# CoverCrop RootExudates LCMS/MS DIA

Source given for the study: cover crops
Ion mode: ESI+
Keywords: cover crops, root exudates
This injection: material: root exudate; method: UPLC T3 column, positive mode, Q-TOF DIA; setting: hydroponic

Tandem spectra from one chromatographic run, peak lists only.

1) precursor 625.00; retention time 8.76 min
| Peak m/z | rel. int. [%] |
| :-: | :-: |
| 562.8056 | 4 |
| 562.3035 | 9 |
| 541.2936 | 7 |
| 540.7919 | 18 |
| 540.2896 | 31 |
| 513.2604 | 5 |
| 512.2551 | 24 |
| 511.2515 | 100 |
| 510.2405 | 8 |
| 509.2361 | 31 |
| 437.2167 | 4 |
| 425.2159 | 8 |
| 423.1993 | 16 |
| 413.1941 | 5 |
| 401.1741 | 7 |
| 365.1939 | 5 |
| 357.1655 | 6 |
| 353.1383 | 6 |
| 351.1783 | 15 |
| 343.1328 | 12 |
| 337.1151 | 9 |
| 319.2252 | 4 |
| 315.1967 | 6 |
| 282.2228 | 4 |
| 279.0938 | 11 |
| 269.1940 | 5 |
| 265.1087 | 4 |
| 262.2173 | 4 |
| 242.2494 | 5 |
| 201.0471 | 12 |
| 192.1388 | 5 |
| 187.1119 | 17 |
| 133.0862 | 4 |
| 105.0701 | 7 |
| 91.0548 | 5 |
| 84.9600 | 8 |

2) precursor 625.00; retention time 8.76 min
| Peak m/z | rel. int. [%] |
| :-: | :-: |
| 563.3092 | 4 |
| 562.8051 | 8 |
| 562.3037 | 14 |
| 541.2932 | 4 |
| 540.7921 | 11 |
| 540.2899 | 20 |
| 513.2587 | 5 |
| 512.2551 | 25 |
| 511.2511 | 100 |
| 510.2393 | 5 |
| 509.2360 | 24 |
| 437.2151 | 4 |
| 425.2152 | 7 |
| 423.1994 | 14 |
| 401.1748 | 4 |
| 365.1965 | 5 |
| 357.1671 | 9 |
| 353.1382 | 7 |
| 351.1789 | 15 |
| 343.1319 | 20 |
| 337.1149 | 14 |
| 319.2245 | 4 |
| 315.1956 | 11 |
| 305.1741 | 4 |
| 279.0938 | 10 |
| 269.1936 | 5 |
| 262.2170 | 4 |
| 242.2482 | 4 |
| 207.0664 | 4 |
| 201.0470 | 10 |
| 188.1139 | 4 |
| 187.1123 | 26 |
| 107.0861 | 3 |
| 105.0702 | 6 |
| 91.0547 | 4 |
| 84.9594 | 7 |

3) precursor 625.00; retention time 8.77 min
| Peak m/z | rel. int. [%] |
| :-: | :-: |
| 563.3049 | 5 |
| 562.8036 | 9 |
| 562.3043 | 20 |
| 540.7921 | 5 |
| 540.2908 | 11 |
| 513.2576 | 5 |
| 512.2551 | 24 |
| 511.2514 | 100 |
| 510.2396 | 4 |
| 509.2358 | 21 |
| 437.2142 | 4 |
| 425.2142 | 4 |
| 423.1994 | 12 |
| 365.1938 | 5 |
| 357.1670 | 11 |
| 353.1378 | 8 |
| 351.1790 | 12 |
| 344.1353 | 4 |
| 343.1317 | 24 |
| 337.1145 | 19 |
| 319.2246 | 3 |
| 316.1994 | 3 |
| 315.1957 | 13 |
| 305.1748 | 4 |
| 279.0941 | 7 |
| 269.1935 | 4 |
| 262.2172 | 3 |
| 207.0658 | 3 |
| 201.0466 | 7 |
| 199.1129 | 3 |
| 188.1141 | 4 |
| 187.1121 | 34 |
| 107.0865 | 3 |
| 105.0705 | 5 |
| 91.0546 | 4 |
| 84.9598 | 5 |

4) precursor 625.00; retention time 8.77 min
| Peak m/z | rel. int. [%] |
| :-: | :-: |
| 563.3072 | 6 |
| 562.8042 | 12 |
| 562.3026 | 23 |
| 540.2914 | 5 |
| 513.2571 | 4 |
| 512.2552 | 23 |
| 511.2515 | 100 |
| 510.2407 | 5 |
| 509.2359 | 23 |
| 437.2131 | 3 |
| 425.2157 | 4 |
| 423.1997 | 12 |
| 378.1423 | 4 |
| 367.2454 | 5 |
| 365.1951 | 5 |
| 357.1665 | 13 |
| 353.1378 | 7 |
| 351.1784 | 10 |
| 344.1354 | 5 |
| 343.1317 | 32 |
| 338.1183 | 4 |
| 337.1151 | 24 |
| 319.2255 | 3 |
| 315.1963 | 15 |
| 305.1732 | 4 |
| 279.0941 | 8 |
| 269.1940 | 5 |
| 262.2166 | 3 |
| 250.2171 | 3 |
| 207.0665 | 3 |
| 201.0468 | 7 |
| 188.1141 | 5 |
| 187.1120 | 36 |
| 105.0706 | 5 |
| 91.0549 | 3 |
| 84.9599 | 5 |

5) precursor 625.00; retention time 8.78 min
| Peak m/z | rel. int. [%] |
| :-: | :-: |
| 584.3190 | 7 |
| 563.3080 | 7 |
| 562.8057 | 14 |
| 562.3033 | 25 |
| 513.2593 | 5 |
| 512.2557 | 25 |
| 511.2520 | 100 |
| 510.2399 | 9 |
| 509.2365 | 33 |
| 425.2144 | 4 |
| 423.2000 | 12 |
| 378.1411 | 6 |
| 367.2458 | 12 |
| 365.1944 | 5 |
| 358.3673 | 6 |
| 357.1668 | 16 |
| 353.1387 | 8 |
| 351.1787 | 7 |
| 344.1351 | 6 |
| 343.2433 | 4 |
| 343.1318 | 44 |
| 338.1188 | 5 |
| 337.1150 | 33 |
| 321.1385 | 4 |
| 315.1955 | 14 |
| 305.1732 | 4 |
| 279.0941 | 10 |
| 269.1919 | 4 |
| 262.2172 | 5 |
| 207.0665 | 4 |
| 201.0474 | 10 |
| 188.1129 | 5 |
| 187.1120 | 37 |
| 105.0707 | 6 |
| 91.0550 | 5 |
| 84.9604 | 7 |

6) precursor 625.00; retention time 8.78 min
| Peak m/z | rel. int. [%] |
| :-: | :-: |
| 584.8173 | 9 |
| 584.3159 | 16 |
| 563.3080 | 7 |
| 562.8063 | 14 |
| 562.3036 | 24 |
| 513.2577 | 5 |
| 512.2556 | 24 |
| 511.2520 | 100 |
| 510.2412 | 13 |
| 509.2367 | 50 |
| 423.2000 | 14 |
| 378.1416 | 8 |
| 368.2498 | 5 |
| 367.2459 | 26 |
| 359.3719 | 5 |
| 358.3680 | 23 |
| 357.1670 | 17 |
| 353.1391 | 7 |
| 351.1797 | 6 |
| 344.1361 | 9 |
| 343.2437 | 9 |
| 343.1324 | 61 |
| 338.1177 | 7 |
| 337.1151 | 45 |
| 321.1378 | 5 |
| 315.1961 | 15 |
| 279.0946 | 15 |
| 269.1940 | 5 |
| 262.2175 | 5 |
| 207.0659 | 5 |
| 201.0469 | 14 |
| 188.1151 | 5 |
| 187.1123 | 35 |
| 105.0706 | 7 |
| 91.0542 | 6 |
| 84.9602 | 8 |

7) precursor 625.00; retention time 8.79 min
| Peak m/z | rel. int. [%] |
| :-: | :-: |
| 585.3211 | 8 |
| 584.8182 | 20 |
| 584.3162 | 33 |
| 562.8046 | 12 |
| 562.3030 | 20 |
| 512.2552 | 23 |
| 511.2517 | 100 |
| 510.2414 | 18 |
| 509.2362 | 76 |
| 423.1997 | 17 |
| 378.1415 | 11 |
| 368.2492 | 9 |
| 367.2457 | 47 |
| 362.1639 | 7 |
| 359.3723 | 12 |
| 358.3682 | 62 |
| 357.1670 | 19 |
| 353.1404 | 7 |
| 351.1786 | 7 |
| 344.1358 | 13 |
| 343.2450 | 21 |
| 343.1317 | 76 |
| 338.1192 | 10 |
| 337.1148 | 59 |
| 319.2257 | 7 |
| 315.1956 | 12 |
| 279.0938 | 18 |
| 262.2169 | 8 |
| 250.2173 | 6 |
| 201.0467 | 18 |
| 187.1119 | 28 |
| 165.0711 | 8 |
| 128.0627 | 7 |
| 105.0703 | 10 |
| 91.0547 | 6 |
| 84.9601 | 12 |

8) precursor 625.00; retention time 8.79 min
| Peak m/z | rel. int. [%] |
| :-: | :-: |
| 585.3214 | 13 |
| 584.8187 | 30 |
| 584.3163 | 48 |
| 562.3032 | 13 |
| 512.2565 | 21 |
| 511.2515 | 100 |
| 510.2403 | 22 |
| 509.2367 | 89 |
| 423.2006 | 19 |
| 413.1946 | 11 |
| 378.1419 | 12 |
| 368.2500 | 13 |
| 367.2459 | 73 |
| 362.1633 | 8 |
| 359.3714 | 23 |
| 358.3687 | 99 |
| 357.1671 | 15 |
| 344.1355 | 14 |
| 343.2448 | 36 |
| 343.1320 | 86 |
| 338.1176 | 10 |
| 337.1149 | 68 |
| 319.2243 | 8 |
| 315.3459 | 8 |
| 314.3422 | 47 |
| 279.0945 | 20 |
| 262.2168 | 9 |
| 250.2177 | 9 |
| 207.0656 | 8 |
| 201.0471 | 20 |
| 187.1125 | 18 |
| 165.0703 | 11 |
| 133.0885 | 9 |
| 128.0629 | 8 |
| 105.0705 | 12 |
| 84.9606 | 16 |

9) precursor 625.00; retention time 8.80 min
| Peak m/z | rel. int. [%] |
| :-: | :-: |
| 606.3286 | 9 |
| 585.3203 | 8 |
| 584.8187 | 16 |
| 584.3161 | 29 |
| 512.2549 | 17 |
| 511.2511 | 69 |
| 510.2402 | 13 |
| 509.2365 | 60 |
| 423.2002 | 12 |
| 413.1942 | 8 |
| 378.1421 | 7 |
| 368.2492 | 11 |
| 367.2462 | 56 |
| 362.1647 | 5 |
| 359.3717 | 13 |
| 358.3684 | 66 |
| 357.1661 | 9 |
| 351.1796 | 5 |
| 344.1362 | 8 |
| 343.2455 | 30 |
| 343.1319 | 52 |
| 338.1190 | 7 |
| 337.1148 | 41 |
| 319.2247 | 5 |
| 315.3454 | 20 |
| 314.3422 | 100 |
| 282.2217 | 6 |
| 279.0949 | 13 |
| 262.2164 | 6 |
| 201.0472 | 14 |
| 184.0751 | 6 |
| 165.0710 | 7 |
| 105.0703 | 7 |
| 95.0860 | 5 |
| 91.0549 | 6 |
| 84.9597 | 10 |

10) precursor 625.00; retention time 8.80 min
| Peak m/z | rel. int. [%] |
| :-: | :-: |
| 606.8334 | 5 |
| 606.3292 | 8 |
| 585.3200 | 3 |
| 584.8199 | 6 |
| 584.3164 | 11 |
| 512.2554 | 11 |
| 511.2518 | 46 |
| 510.2400 | 6 |
| 509.2369 | 27 |
| 423.2004 | 6 |
| 413.1951 | 5 |
| 378.1437 | 3 |
| 368.2502 | 6 |
| 367.2465 | 30 |
| 359.3726 | 5 |
| 358.3687 | 24 |
| 357.1666 | 4 |
| 351.1793 | 4 |
| 344.2502 | 3 |
| 344.1360 | 3 |
| 343.2455 | 16 |
| 343.1321 | 22 |
| 337.1154 | 17 |
| 319.2258 | 3 |
| 315.3459 | 21 |
| 314.3424 | 100 |
| 279.0948 | 6 |
| 262.2180 | 3 |
| 250.2172 | 3 |
| 201.0473 | 6 |
| 184.0750 | 3 |
| 165.0712 | 4 |
| 105.0705 | 3 |
| 91.0546 | 3 |
| 90.0915 | 3 |
| 84.9598 | 5 |

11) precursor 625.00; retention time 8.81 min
| Peak m/z | rel. int. [%] |
| :-: | :-: |
| 607.3336 | 2 |
| 606.8310 | 4 |
| 606.3308 | 8 |
| 584.8193 | 3 |
| 584.3162 | 5 |
| 513.2584 | 2 |
| 512.2552 | 11 |
| 511.2517 | 43 |
| 510.2405 | 5 |
| 509.2365 | 20 |
| 423.1999 | 3 |
| 413.1953 | 2 |
| 368.2491 | 4 |
| 367.2458 | 19 |
| 359.3719 | 2 |
| 358.3683 | 10 |
| 357.1674 | 4 |
| 351.1809 | 4 |
| 343.2449 | 9 |
| 343.1320 | 12 |
| 337.1148 | 9 |
| 319.2247 | 2 |
| 315.3457 | 21 |
| 314.3424 | 100 |
| 279.0949 | 4 |
| 262.2162 | 2 |
| 201.0470 | 5 |
| 105.0706 | 2 |
| 91.0549 | 2 |
| 90.0920 | 3 |
| 84.9603 | 3 |

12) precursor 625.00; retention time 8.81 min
| Peak m/z | rel. int. [%] |
| :-: | :-: |
| 607.3322 | 3 |
| 606.8314 | 4 |
| 606.3302 | 8 |
| 584.3161 | 2 |
| 513.2589 | 3 |
| 512.2556 | 13 |
| 511.2515 | 56 |
| 510.2399 | 5 |
| 509.2368 | 20 |
| 423.1998 | 3 |
| 368.2496 | 3 |
| 367.2457 | 16 |
| 358.3687 | 5 |
| 357.1664 | 5 |
| 351.1795 | 4 |
| 343.2455 | 6 |
| 343.1318 | 9 |
| 337.1147 | 7 |
| 327.1563 | 4 |
| 316.3490 | 2 |
| 315.3458 | 21 |
| 314.3423 | 100 |
| 291.1617 | 2 |
| 279.0941 | 4 |
| 201.0470 | 4 |
| 128.0627 | 2 |
| 90.0914 | 3 |
| 84.9600 | 3 |

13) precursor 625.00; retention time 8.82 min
| Peak m/z | rel. int. [%] |
| :-: | :-: |
| 607.3340 | 2 |
| 606.8326 | 6 |
| 606.3296 | 8 |
| 513.2597 | 4 |
| 512.2559 | 20 |
| 511.2518 | 83 |
| 510.2404 | 6 |
| 509.2368 | 24 |
| 423.1998 | 4 |
| 368.2508 | 2 |
| 367.2458 | 14 |
| 358.3676 | 3 |
| 357.1662 | 7 |
| 351.1806 | 6 |
| 349.2369 | 2 |
| 343.2451 | 5 |
| 343.1319 | 9 |
| 337.1148 | 6 |
| 329.1724 | 2 |
| 328.3009 | 3 |
| 327.1581 | 9 |
| 319.2245 | 3 |
| 315.3459 | 21 |
| 314.3425 | 100 |
| 291.1617 | 3 |
| 282.2222 | 2 |
| 279.0951 | 5 |
| 262.2172 | 2 |
| 213.1281 | 3 |
| 201.0474 | 5 |
| 143.0860 | 3 |
| 128.0626 | 3 |
| 119.0863 | 3 |
| 91.0549 | 2 |
| 90.0917 | 3 |
| 84.9603 | 3 |

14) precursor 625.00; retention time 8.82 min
| Peak m/z | rel. int. [%] |
| :-: | :-: |
| 606.8311 | 3 |
| 606.3292 | 6 |
| 529.3244 | 2 |
| 527.2291 | 2 |
| 513.2579 | 5 |
| 512.2560 | 25 |
| 511.2518 | 100 |
| 510.2393 | 5 |
| 509.2367 | 24 |
| 423.2007 | 4 |
| 367.2462 | 8 |
| 357.1671 | 6 |
| 351.1797 | 7 |
| 349.2364 | 3 |
| 343.2448 | 3 |
| 343.1315 | 7 |
| 337.1149 | 4 |
| 328.3004 | 4 |
| 328.1613 | 3 |
| 327.1573 | 14 |
| 319.2244 | 3 |
| 315.3462 | 15 |
| 314.3424 | 70 |
| 291.1613 | 3 |
| 279.0934 | 5 |
| 262.2181 | 2 |
| 213.1281 | 4 |
| 201.0470 | 5 |
| 195.1179 | 3 |
| 185.1323 | 2 |
| 165.0708 | 3 |
| 143.0855 | 5 |
| 128.0628 | 5 |
| 119.0857 | 4 |
| 105.0698 | 2 |
| 84.9602 | 4 |

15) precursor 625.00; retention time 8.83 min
| Peak m/z | rel. int. [%] |
| :-: | :-: |
| 606.3293 | 3 |
| 529.3265 | 2 |
| 527.2280 | 2 |
| 513.2585 | 5 |
| 512.2554 | 24 |
| 511.2518 | 100 |
| 510.2406 | 4 |
| 509.2361 | 19 |
| 423.1996 | 4 |
| 367.2467 | 5 |
| 357.1667 | 5 |
| 351.1812 | 6 |
| 349.2359 | 3 |
| 343.1322 | 4 |
| 337.1153 | 3 |
| 328.3014 | 5 |
| 328.1620 | 3 |
| 327.1573 | 19 |
| 319.2248 | 3 |
| 315.3459 | 7 |
| 314.3424 | 35 |
| 291.1608 | 3 |
| 279.0948 | 5 |
| 213.1282 | 5 |
| 201.0467 | 4 |
| 195.1167 | 3 |
| 185.1329 | 3 |
| 165.0711 | 3 |
| 143.0861 | 7 |
| 129.0684 | 2 |
| 128.0625 | 5 |
| 119.0860 | 4 |
| 115.0548 | 2 |
| 91.0548 | 2 |
| 84.9605 | 4 |

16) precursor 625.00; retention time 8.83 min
| Peak m/z | rel. int. [%] |
| :-: | :-: |
| 614.3489 | 2 |
| 527.2272 | 2 |
| 513.2585 | 5 |
| 512.2556 | 24 |
| 511.2519 | 100 |
| 510.2408 | 4 |
| 509.2365 | 15 |
| 423.1994 | 4 |
| 367.2469 | 2 |
| 367.1537 | 2 |
| 357.1648 | 3 |
| 351.1801 | 5 |
| 349.2367 | 3 |
| 343.1315 | 3 |
| 328.3007 | 5 |
| 328.1610 | 4 |
| 327.1572 | 22 |
| 319.2260 | 2 |
| 315.3455 | 3 |
| 314.3426 | 20 |
| 291.1596 | 3 |
| 279.0944 | 4 |
| 213.1279 | 5 |
| 201.0470 | 4 |
| 195.1166 | 3 |
| 185.1323 | 2 |
| 165.0709 | 3 |
| 143.0862 | 7 |
| 128.0623 | 6 |
| 127.0561 | 2 |
| 119.0861 | 5 |
| 91.0546 | 2 |
| 84.9605 | 4 |

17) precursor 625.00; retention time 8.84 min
| Peak m/z | rel. int. [%] |
| :-: | :-: |
| 615.3676 | 2 |
| 614.3498 | 4 |
| 513.2593 | 4 |
| 512.2557 | 24 |
| 511.2518 | 100 |
| 510.2416 | 3 |
| 509.2366 | 12 |
| 423.2002 | 4 |
| 405.2622 | 2 |
| 367.1529 | 7 |
| 361.1370 | 3 |
| 351.1804 | 4 |
| 349.2343 | 3 |
| 343.1317 | 2 |
| 328.3014 | 5 |
| 328.1617 | 4 |
| 327.1575 | 24 |
| 319.2263 | 3 |
| 314.3420 | 11 |
| 291.1599 | 3 |
| 279.0953 | 5 |
| 262.2179 | 2 |
| 213.1273 | 6 |
| 201.0468 | 4 |
| 195.1167 | 4 |
| 185.1328 | 3 |
| 165.0709 | 3 |
| 143.0858 | 8 |
| 128.0622 | 7 |
| 119.0861 | 5 |
| 115.0542 | 2 |
| 91.0551 | 2 |
| 84.9600 | 4 |

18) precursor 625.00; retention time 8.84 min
| Peak m/z | rel. int. [%] |
| :-: | :-: |
| 615.3608 | 3 |
| 614.3513 | 5 |
| 513.2571 | 5 |
| 512.2554 | 25 |
| 511.2519 | 100 |
| 510.2417 | 3 |
| 509.2368 | 12 |
| 437.2148 | 3 |
| 423.1988 | 4 |
| 405.2607 | 3 |
| 387.2712 | 3 |
| 386.2305 | 3 |
| 368.1572 | 3 |
| 367.1525 | 21 |
| 361.1362 | 11 |
| 351.1793 | 4 |
| 349.2351 | 3 |
| 328.3013 | 5 |
| 328.1610 | 4 |
| 327.1572 | 23 |
| 319.2254 | 3 |
| 314.3427 | 7 |
| 291.1606 | 4 |
| 279.0947 | 5 |
| 262.2187 | 3 |
| 250.2167 | 2 |
| 213.1279 | 6 |
| 201.0472 | 6 |
| 195.1174 | 4 |
| 185.1324 | 4 |
| 165.0700 | 3 |
| 143.0859 | 8 |
| 128.0625 | 7 |
| 127.0545 | 3 |
| 119.0856 | 4 |
| 84.9602 | 4 |

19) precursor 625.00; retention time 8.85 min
| Peak m/z | rel. int. [%] |
| :-: | :-: |
| 615.3680 | 3 |
| 614.3519 | 5 |
| 513.2560 | 5 |
| 512.2551 | 24 |
| 511.2513 | 100 |
| 509.2370 | 12 |
| 437.2134 | 4 |
| 423.1990 | 4 |
| 405.2599 | 3 |
| 387.2678 | 8 |
| 386.2311 | 5 |
| 383.1270 | 4 |
| 369.1524 | 4 |
| 368.1562 | 10 |
| 367.1528 | 66 |
| 362.1404 | 5 |
| 361.1353 | 34 |
| 351.1806 | 5 |
| 345.1586 | 4 |
| 328.1605 | 4 |
| 327.1568 | 20 |
| 314.3424 | 5 |
| 291.1605 | 4 |
| 279.0936 | 8 |
| 265.1084 | 3 |
| 262.2176 | 3 |
| 250.2179 | 3 |
| 213.1284 | 6 |
| 201.0468 | 8 |
| 195.1168 | 4 |
| 185.1321 | 3 |
| 165.0704 | 4 |
| 143.0861 | 9 |
| 128.0620 | 8 |
| 119.0857 | 4 |
| 84.9599 | 4 |

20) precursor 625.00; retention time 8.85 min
| Peak m/z | rel. int. [%] |
| :-: | :-: |
| 614.3491 | 3 |
| 513.2582 | 3 |
| 512.2549 | 19 |
| 511.2520 | 75 |
| 509.2371 | 10 |
| 437.2129 | 4 |
| 403.2455 | 3 |
| 387.2712 | 11 |
| 386.2289 | 3 |
| 383.1268 | 6 |
| 379.1088 | 4 |
| 369.1519 | 6 |
| 368.1562 | 16 |
| 367.1528 | 100 |
| 363.1352 | 4 |
| 362.1396 | 9 |
| 361.1363 | 57 |
| 351.1815 | 4 |
| 345.1600 | 7 |
| 328.3177 | 4 |
| 327.1570 | 13 |
| 314.3432 | 3 |
| 291.1596 | 4 |
| 279.0948 | 8 |
| 265.1084 | 4 |
| 262.2172 | 3 |
| 261.1852 | 4 |
| 250.2173 | 3 |
| 213.1273 | 4 |
| 207.0658 | 3 |
| 201.0476 | 8 |
| 143.0863 | 5 |
| 128.0620 | 5 |
| 119.0859 | 3 |
| 100.0764 | 4 |
| 84.9604 | 4 |

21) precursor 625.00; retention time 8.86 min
| Peak m/z | rel. int. [%] |
| :-: | :-: |
| 513.2585 | 3 |
| 512.2550 | 12 |
| 511.2520 | 55 |
| 509.2359 | 7 |
| 437.2139 | 4 |
| 403.2451 | 3 |
| 387.2713 | 12 |
| 383.1263 | 6 |
| 379.1092 | 5 |
| 377.1096 | 3 |
| 369.1523 | 5 |
| 368.1563 | 16 |
| 367.1528 | 100 |
| 363.1337 | 3 |
| 362.1389 | 8 |
| 361.1358 | 55 |
| 351.1812 | 4 |
| 345.1596 | 7 |
| 328.3204 | 2 |
| 327.1570 | 9 |
| 291.1598 | 4 |
| 279.0941 | 7 |
| 265.1074 | 3 |
| 262.2168 | 3 |
| 261.1867 | 4 |
| 250.2174 | 3 |
| 231.1392 | 2 |
| 213.1284 | 3 |
| 207.0657 | 2 |
| 201.0471 | 8 |
| 143.0854 | 3 |
| 128.0624 | 4 |
| 119.0854 | 3 |
| 109.1015 | 2 |
| 100.0756 | 3 |
| 84.9600 | 3 |

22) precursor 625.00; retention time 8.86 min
| Peak m/z | rel. int. [%] |
| :-: | :-: |
| 513.2593 | 3 |
| 512.2558 | 14 |
| 511.2519 | 57 |
| 509.2372 | 7 |
| 437.2136 | 6 |
| 387.2714 | 12 |
| 383.1261 | 6 |
| 379.1088 | 4 |
| 377.1076 | 3 |
| 369.1526 | 6 |
| 368.1565 | 16 |
| 367.1530 | 100 |
| 363.1354 | 3 |
| 362.1390 | 8 |
| 361.1361 | 54 |
| 351.1811 | 5 |
| 345.1592 | 7 |
| 328.3181 | 3 |
| 327.1571 | 8 |
| 319.1559 | 2 |
| 291.1609 | 4 |
| 279.0942 | 8 |
| 265.1087 | 4 |
| 262.2165 | 3 |
| 261.1857 | 5 |
| 250.2175 | 3 |
| 231.1384 | 3 |
| 213.1281 | 2 |
| 201.0472 | 8 |
| 143.0854 | 3 |
| 128.0620 | 5 |
| 119.0864 | 3 |
| 100.0765 | 3 |
| 95.0862 | 2 |
| 91.0546 | 2 |
| 84.9605 | 3 |

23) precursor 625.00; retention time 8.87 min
| Peak m/z | rel. int. [%] |
| :-: | :-: |
| 513.2606 | 3 |
| 512.2565 | 15 |
| 511.2531 | 62 |
| 509.2396 | 6 |
| 437.2149 | 10 |
| 387.2731 | 12 |
| 383.1271 | 5 |
| 379.1102 | 4 |
| 369.1532 | 5 |
| 368.1572 | 15 |
| 367.1537 | 100 |
| 363.1350 | 3 |
| 362.1403 | 8 |
| 361.1369 | 55 |
| 351.1815 | 5 |
| 345.1603 | 7 |
| 327.1581 | 13 |
| 291.1596 | 5 |
| 279.0946 | 8 |
| 262.2164 | 3 |
| 261.1863 | 5 |
| 231.1388 | 4 |
| 207.0679 | 3 |
| 201.0470 | 7 |
| 143.0860 | 4 |
| 128.0625 | 8 |
| 119.0860 | 3 |
| 115.0543 | 3 |
| 109.1022 | 3 |
| 100.0761 | 5 |
| 95.0858 | 4 |
| 91.0546 | 4 |
| 84.9601 | 8 |
| 81.0699 | 4 |
| 77.0388 | 3 |
| 69.0703 | 3 |

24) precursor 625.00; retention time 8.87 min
| Peak m/z | rel. int. [%] |
| :-: | :-: |
| 513.2579 | 3 |
| 512.2546 | 16 |
| 511.2513 | 69 |
| 509.2350 | 6 |
| 438.2182 | 3 |
| 437.2149 | 16 |
| 387.2715 | 10 |
| 383.1254 | 5 |
| 379.1091 | 5 |
| 369.1523 | 5 |
| 368.1564 | 16 |
| 367.1523 | 100 |
| 363.1358 | 3 |
| 362.1389 | 8 |
| 361.1357 | 54 |
| 351.1804 | 6 |
| 345.1589 | 7 |
| 328.1600 | 3 |
| 327.1562 | 17 |
| 317.2118 | 3 |
| 291.1598 | 6 |
| 279.0938 | 8 |
| 265.1090 | 3 |
| 263.1640 | 2 |
| 262.2165 | 3 |
| 261.1861 | 3 |
| 259.1334 | 3 |
| 250.2177 | 3 |
| 231.1385 | 5 |
| 213.1280 | 3 |
| 207.0653 | 3 |
| 201.0469 | 7 |
| 143.0854 | 5 |
| 128.0619 | 8 |
| 115.0546 | 3 |
| 91.0542 | 3 |

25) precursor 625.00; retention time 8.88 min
| Peak m/z | rel. int. [%] |
| :-: | :-: |
| 513.2599 | 3 |
| 512.2557 | 16 |
| 511.2519 | 69 |
| 509.2371 | 7 |
| 438.2177 | 4 |
| 437.2150 | 20 |
| 387.2725 | 7 |
| 383.1264 | 6 |
| 379.1089 | 5 |
| 369.1519 | 5 |
| 368.1562 | 16 |
| 367.1529 | 100 |
| 363.1345 | 3 |
| 362.1399 | 9 |
| 361.1363 | 54 |
| 351.1802 | 6 |
| 345.1600 | 8 |
| 328.1615 | 4 |
| 327.1574 | 23 |
| 317.2117 | 4 |
| 291.1600 | 6 |
| 279.0941 | 7 |
| 265.1077 | 3 |
| 263.1658 | 3 |
| 262.2178 | 3 |
| 250.2173 | 3 |
| 231.1381 | 5 |
| 213.1278 | 3 |
| 207.0670 | 3 |
| 201.0471 | 7 |
| 143.0862 | 5 |
| 128.0623 | 10 |
| 127.0552 | 3 |
| 115.0551 | 4 |
| 91.0548 | 3 |
| 84.9606 | 3 |

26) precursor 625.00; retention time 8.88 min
| Peak m/z | rel. int. [%] |
| :-: | :-: |
| 512.2563 | 15 |
| 511.2522 | 62 |
| 509.2367 | 6 |
| 438.2175 | 4 |
| 437.2151 | 24 |
| 387.2711 | 5 |
| 383.1262 | 5 |
| 379.1090 | 4 |
| 369.1523 | 5 |
| 368.1568 | 16 |
| 367.1532 | 100 |
| 363.1360 | 3 |
| 362.1400 | 8 |
| 361.1362 | 54 |
| 351.1802 | 5 |
| 345.1599 | 7 |
| 328.1612 | 5 |
| 327.1572 | 27 |
| 317.2114 | 3 |
| 291.1607 | 5 |
| 283.2639 | 5 |
| 279.0943 | 7 |
| 265.1071 | 3 |
| 263.1651 | 3 |
| 262.2172 | 3 |
| 231.1390 | 5 |
| 201.0472 | 7 |
| 199.1123 | 3 |
| 165.0702 | 3 |
| 155.0862 | 3 |
| 143.0860 | 6 |
| 129.0693 | 4 |
| 128.0624 | 12 |
| 127.0553 | 4 |
| 115.0546 | 4 |
| 84.9604 | 3 |

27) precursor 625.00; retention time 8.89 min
| Peak m/z | rel. int. [%] |
| :-: | :-: |
| 512.2554 | 14 |
| 511.2514 | 56 |
| 509.2361 | 5 |
| 438.2188 | 6 |
| 437.2147 | 27 |
| 402.3574 | 3 |
| 387.2702 | 3 |
| 383.1268 | 5 |
| 379.1084 | 4 |
| 369.1529 | 5 |
| 368.1562 | 15 |
| 367.1526 | 100 |
| 363.1368 | 4 |
| 362.1393 | 8 |
| 361.1358 | 56 |
| 351.1802 | 5 |
| 345.1584 | 7 |
| 328.1603 | 6 |
| 327.1570 | 31 |
| 291.1602 | 4 |
| 283.2634 | 16 |
| 279.0935 | 7 |
| 265.1081 | 3 |
| 259.1339 | 3 |
| 231.1385 | 5 |
| 201.0468 | 7 |
| 199.1118 | 5 |
| 181.1011 | 3 |
| 165.0714 | 5 |
| 155.0856 | 4 |
| 143.0856 | 6 |
| 129.0691 | 4 |
| 128.0623 | 11 |
| 127.0542 | 4 |
| 115.0544 | 5 |
| 84.9600 | 3 |

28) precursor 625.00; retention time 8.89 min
| Peak m/z | rel. int. [%] |
| :-: | :-: |
| 512.2556 | 15 |
| 511.2516 | 62 |
| 509.2362 | 4 |
| 438.2183 | 5 |
| 437.2147 | 29 |
| 402.3575 | 9 |
| 383.1259 | 5 |
| 379.1088 | 4 |
| 369.1526 | 6 |
| 368.1560 | 16 |
| 367.1529 | 100 |
| 362.1393 | 8 |
| 361.1357 | 53 |
| 351.1804 | 5 |
| 345.1594 | 7 |
| 328.1596 | 5 |
| 327.1569 | 32 |
| 291.1606 | 5 |
| 284.2666 | 6 |
| 283.2635 | 34 |
| 279.0940 | 7 |
| 259.1336 | 4 |
| 231.1390 | 5 |
| 229.1230 | 4 |
| 201.0468 | 7 |
| 199.1122 | 7 |
| 181.1021 | 4 |
| 165.0707 | 6 |
| 155.0862 | 6 |
| 143.0861 | 6 |
| 135.0445 | 3 |
| 129.0690 | 4 |
| 128.0618 | 10 |
| 127.0542 | 4 |
| 115.0545 | 5 |
| 84.9598 | 3 |

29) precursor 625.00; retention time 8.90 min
| Peak m/z | rel. int. [%] |
| :-: | :-: |
| 597.2875 | 4 |
| 512.2554 | 17 |
| 511.2513 | 73 |
| 438.2159 | 5 |
| 437.2141 | 28 |
| 431.2954 | 4 |
| 402.3583 | 14 |
| 383.1275 | 5 |
| 379.1092 | 4 |
| 369.1516 | 6 |
| 368.1562 | 16 |
| 367.1526 | 100 |
| 362.1397 | 8 |
| 361.1358 | 55 |
| 351.1801 | 5 |
| 345.1591 | 6 |
| 328.1601 | 6 |
| 327.1571 | 33 |
| 291.1607 | 5 |
| 284.2671 | 9 |
| 283.2637 | 52 |
| 279.0939 | 9 |
| 259.1336 | 4 |
| 231.1388 | 6 |
| 229.1231 | 8 |
| 201.0472 | 8 |
| 199.1122 | 9 |
| 181.1013 | 5 |
| 165.0693 | 6 |
| 155.0861 | 7 |
| 143.0853 | 5 |
| 135.0444 | 6 |
| 129.0694 | 6 |
| 128.0621 | 9 |
| 115.0552 | 5 |
| 84.9600 | 4 |

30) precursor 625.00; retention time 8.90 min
| Peak m/z | rel. int. [%] |
| :-: | :-: |
| 597.2908 | 4 |
| 512.2549 | 22 |
| 511.2515 | 87 |
| 439.2285 | 6 |
| 438.2169 | 5 |
| 437.2133 | 27 |
| 431.2975 | 8 |
| 402.3580 | 14 |
| 383.1256 | 5 |
| 379.1088 | 4 |
| 369.1527 | 6 |
| 368.1564 | 15 |
| 367.1525 | 100 |
| 362.1391 | 8 |
| 361.1356 | 53 |
| 351.1794 | 5 |
| 345.1584 | 6 |
| 328.1609 | 5 |
| 327.1568 | 28 |
| 291.1609 | 4 |
| 284.2668 | 11 |
| 283.2633 | 59 |
| 279.0943 | 7 |
| 231.1384 | 5 |
| 229.1233 | 13 |
| 201.0473 | 7 |
| 199.1122 | 10 |
| 181.1013 | 4 |
| 165.0708 | 6 |
| 155.0861 | 6 |
| 143.0851 | 4 |
| 135.0440 | 9 |
| 129.0692 | 5 |
| 128.0625 | 8 |
| 115.0546 | 5 |
| 84.9601 | 5 |
